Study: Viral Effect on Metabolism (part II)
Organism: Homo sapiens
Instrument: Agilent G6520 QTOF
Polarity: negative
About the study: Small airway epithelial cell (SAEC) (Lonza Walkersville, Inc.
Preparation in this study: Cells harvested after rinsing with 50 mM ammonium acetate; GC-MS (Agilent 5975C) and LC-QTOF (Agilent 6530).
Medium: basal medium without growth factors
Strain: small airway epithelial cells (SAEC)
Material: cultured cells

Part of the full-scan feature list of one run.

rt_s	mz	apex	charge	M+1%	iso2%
280	195.052	1.8e3	-	-	-
281	287.101	3.2e3	-	-	-
281	165.023	2.2e3	-	-	-
281	279.129	1.7e3	-	-	-
282	263.045	2.9e3	-	-	-
282	282.085	2.8e3	-	-	-
282	326.127	1.9e3	-	-	-
283	374.127	2.0e3	-	-	-
283	402.125	1.9e3	-	-	-
284	282.084	2.5e3	-	-	-
284	312.172	1.8e3	-	-	-
284	157.083	1.8e3	-	-	-
285	360.118	2.4e3	-	-	-
285	376.142	1.9e3	-	-	-
285	390.156	1.7e3	-	-	-
285	254.074	1.6e3	-	-	-
286	351.096	2.5e3	-	-	-
286	188.037	2.1e3	-	-	-
286	297.242	1.7e3	-	-	-
286	186.976	1.6e3	-	-	-
287	147.046	2.7e3	-	-	-
287	251.073	1.7e3	-	-	-
288	165.075	4.1e3	-	-	-
288	397.139	2.5e3	-	-	-
288	285.261	2.0e3	-	-	-
289	429.167	4.5e3	-	-	-
289	275.102	3.0e3	-	-	-
289	433.304	2.5e3	-	-	-
289	196.998	2.2e3	-	-	-
289	377.180	2.0e3	-	-	-
289	376.146	1.9e3	-	-	-
289	448.264	1.9e3	-	-	-
289	374.132	1.8e3	-	-	-
290	1041.043	2.0e3	-	-	-
291	291.100	2.4e3	-	-	-
291	156.953	2.1e3	-	-	-
292	205.084	2.2e3	-	-	-
292	297.031	1.7e3	-	-	-
292	213.185	1.6e3	-	-	-
293	241.041	3.6e3	-	-	-
